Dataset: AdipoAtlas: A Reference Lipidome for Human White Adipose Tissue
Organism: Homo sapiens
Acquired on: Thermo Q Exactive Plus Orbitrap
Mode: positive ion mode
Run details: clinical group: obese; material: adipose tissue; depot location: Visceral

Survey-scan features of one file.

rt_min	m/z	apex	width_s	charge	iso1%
18.43	285.242	3.9e6	8	-	-
18.43	339.289	3.6e6	10	1	25
18.43	184.073	1.9e6	2	-	-
18.43	524.540	1.7e6	8	-	-
18.43	114.092	1.5e6	16	-	-
18.43	640.499	8.3e5	9	-	-
18.43	445.636	7.3e5	11	-	-
18.43	657.467	6.6e5	10	-	-
18.43	638.572	5.7e5	11	-	-
18.44	311.258	5.1e6	9	1	20
18.44	660.556	4.9e6	10	1	47
18.44	605.454	3.7e6	12	-	-
18.44	665.511	3.0e6	12	1	47
18.44	567.498	2.8e6	10	1	39
18.44	214.084	1.6e6	13	-	-
18.44	686.571	9.5e5	10	-	-
18.44	797.625	7.7e5	13	-	-
18.45	214.096	6.3e5	18	-	-
18.46	1181.986	7.5e5	9	1	91
18.47	662.562	5.3e5	9	-	-
18.48	159.011	2.2e6	5	-	-
18.48	691.527	5.8e5	12	-	-
18.49	215.096	5.4e5	5	-	-
18.50	184.073	1.9e6	4	-	-
18.51	746.596	6.1e6	10	1	17
18.51	745.619	4.3e6	15	1	41
18.51	177.055	2.2e6	40	-	-
18.51	572.537	1.2e6	7	1	34
18.51	159.011	2.0e6	5	-	-
18.52	214.084	1.3e6	9	-	-
18.53	149.023	2.0e6	8	-	-
18.53	214.084	1.4e6	9	-	-
18.53	772.611	1.2e6	9	-	-
18.54	184.073	1.8e6	4	-	-
18.54	103.956	1.1e6	18	-	-
18.54	767.602	8.5e5	12	-	-
18.54	768.576	6.8e5	8	-	-
18.56	815.625	8.7e5	15	-	-
18.56	902.585	7.3e5	8	1	40
18.56	834.559	5.4e5	10	-	-
18.59	834.598	4.0e6	13	1	50
18.59	767.575	3.5e6	11	-	-
18.59	740.556	3.0e6	10	1	48
18.59	184.073	1.8e6	3	-	-
18.59	816.587	1.7e6	12	1	56
18.59	796.582	1.4e6	10	1	37
18.60	102.092	3.3e6	5	-	-
18.60	159.011	1.8e6	2	-	-
18.60	770.569	1.3e6	12	-	-
18.60	724.524	1.2e6	10	-	-
18.60	820.621	1.1e6	22	1	49
18.60	679.431	5.4e5	7	1	37
18.63	703.546	3.2e6	10	-	-
18.63	771.572	6.4e5	12	-	-
18.63	683.483	5.5e5	12	-	-
18.63	725.528	5.4e5	9	1	26
18.64	118.065	1.9e6	3	-	-
18.65	593.514	1.8e6	11	-	-
18.65	664.587	6.6e5	11	-	-
18.67	214.084	1.3e6	8	-	-
18.67	704.549	8.2e5	10	-	-
18.67	797.652	7.2e5	25	-	-
18.68	337.273	3.4e6	10	1	23
18.68	102.092	2.9e6	9	-	-
18.68	657.485	2.4e6	13	1	44
18.68	619.529	1.9e6	10	1	44
18.68	430.381	6.2e5	7	-	-
18.69	631.470	4.2e6	16	1	41
18.69	537.488	1.3e6	23	1	34
18.69	771.635	1.2e6	13	1	55
18.69	210.058	1.1e6	623	-	-
18.69	594.517	8.3e5	11	1	27
18.69	824.616	7.0e5	12	-	-
18.70	114.092	1.4e6	6	1	9
18.70	159.011	2.1e6	10	-	-
18.71	149.023	2.4e6	11	-	-
18.71	215.089	1.7e6	174	1	8
18.75	774.540	3.2e6	10	1	50
18.75	572.525	1.3e6	23	1	39
18.75	779.577	8.4e5	10	-	-
18.75	796.522	5.9e5	13	1	58
18.77	778.574	1.6e6	11	-	-
18.78	149.023	2.1e6	3	-	-
18.78	184.073	1.0e6	4	-	-
18.80	141.000	4.5e6	26	-	-
18.80	118.065	2.0e6	13	-	-
18.81	159.011	2.0e6	11	-	-
18.82	232.119	9.3e5	96	-	-
18.83	214.084	1.5e6	14	-	-
18.84	768.588	2.8e6	18	1	44
18.84	798.627	6.5e5	19	-	-
18.85	792.587	2.7e6	14	1	43
18.85	566.551	2.2e6	11	-	-
18.85	742.572	1.6e6	17	1	45
18.85	758.221	8.7e5	8	1	77
18.88	141.000	4.7e6	5	-	-
18.88	149.023	2.3e6	7	-	-
18.89	146.980	3.4e6	65	-	-
18.89	184.073	1.1e6	5	-	-
18.89	567.554	9.6e5	10	1	23
18.89	226.951	9.5e5	18	-	-
18.89	548.540	9.1e5	9	-	-
18.89	801.619	7.5e5	16	-	-
18.90	796.621	5.6e6	19	1	48
18.90	838.631	3.8e6	13	1	55
18.90	588.533	2.7e6	8	1	43
18.90	818.603	8.9e5	11	1	49
18.90	860.613	6.6e5	11	-	-
18.90	822.637	6.0e5	29	-	-
18.92	800.616	1.6e6	17	-	-
18.93	214.084	1.5e6	6	-	-
18.94	177.055	2.5e6	13	-	-
18.94	214.095	1.3e6	9	-	-
18.96	728.558	5.8e6	11	1	47
18.96	149.023	2.1e6	4	-	-
18.96	605.584	1.2e6	9	1	37
18.96	667.527	1.2e6	10	1	41
18.96	662.572	9.8e5	12	1	43
18.96	570.547	7.4e5	9	1	32
18.96	732.590	5.6e5	21	-	-
18.96	614.548	1.8e6	9	1	37
18.96	750.540	1.2e6	12	1	43
18.96	574.556	5.6e5	9	-	-
18.97	102.092	4.7e6	13	-	-
18.97	141.000	4.5e6	3	-	-
18.97	666.579	5.3e5	10	1	42
18.98	592.566	1.4e6	10	1	41
18.99	603.496	2.5e6	10	-	-
18.99	563.503	1.4e6	10	1	39
18.99	629.511	1.1e6	9	1	37
19.00	214.095	1.2e6	7	-	-
19.01	159.011	1.9e6	7	-	-
19.01	577.480	1.2e6	22	-	-
19.02	177.055	2.4e6	9	-	-
19.02	149.023	2.0e6	4	-	-
19.02	604.499	1.1e6	9	1	23
19.02	214.084	1.5e6	11	-	-
19.04	591.496	1.8e6	10	1	40
19.04	901.637	8.2e5	9	-	-
19.04	299.258	7.3e5	12	1	19
19.05	598.540	2.6e6	11	1	40
19.05	552.507	6.4e5	13	-	-
19.06	814.631	5.1e6	26	1	53
19.06	114.092	1.5e6	12	-	-
19.06	624.556	1.3e6	11	1	52
19.06	968.709	1.3e6	8	-	-
19.06	836.613	8.4e5	12	1	52
19.06	864.647	6.1e5	9	-	-
19.09	942.694	2.4e6	9	1	65
19.09	969.713	8.4e5	9	1	37
19.09	184.073	2.6e6	2	-	-
19.09	587.544	7.6e5	15	-	-
19.10	100.076	6.2e6	4	-	-
19.11	159.011	1.9e6	2	-	-
19.13	586.540	2.1e6	15	-	-
19.15	141.000	4.7e6	12	-	-
19.17	184.073	4.1e6	12	1	6
19.17	125.000	5.7e5	9	-	-
19.18	102.092	5.0e6	9	-	-
19.18	758.605	1.4e6	17	1	43
19.18	785.586	1.1e6	20	-	-
19.18	849.606	1.1e6	15	-	-
19.18	796.108	1.0e6	10	1	50
19.18	797.593	8.4e5	17	-	-
19.18	765.609	5.9e5	13	-	-
19.20	159.011	2.0e6	6	-	-
19.21	141.000	4.5e6	7	-	-
19.21	214.084	1.5e6	21	-	-
19.21	219.174	8.0e5	59	-	-
19.22	826.571	1.1e6	20	1	54
19.23	811.099	1.1e6	11	1	25
19.24	754.574	1.4e6	10	1	45
19.24	688.587	5.4e5	11	-	-
19.25	807.634	5.0e6	18	1	49
19.25	746.569	4.4e6	10	1	51
19.25	548.503	3.8e6	10	1	41
19.25	764.606	3.0e6	13	-	-
19.25	878.585	2.5e6	22	1	53
19.25	784.582	2.4e6	20	-	-
19.25	114.092	1.3e6	9	-	-
19.25	809.116	6.5e5	13	1	48
19.25	792.628	6.2e5	13	-	-
19.25	107.049	5.9e5	10	-	-
19.28	159.030	1.1e6	25	-	-
19.29	114.092	1.5e6	4	-	-
19.31	644.561	1.2e6	16	-	-
19.31	361.273	8.4e5	11	-	-
19.31	160.023	7.8e5	18	-	-
19.32	149.023	2.2e6	22	-	-
19.32	610.540	1.1e6	3	-	-
19.32	584.525	6.3e5	3	-	-
19.33	102.092	3.8e6	5	-	-
19.33	768.551	8.3e5	11	-	-
19.34	223.096	1.3e6	67	-	-
19.34	918.694	7.9e5	8	-	-
19.35	159.011	2.1e6	13	-	-
19.37	852.569	5.3e5	20	-	-
19.38	618.545	3.7e6	10	1	44
19.38	623.501	3.3e6	9	1	41
19.38	649.516	1.2e6	11	-	-
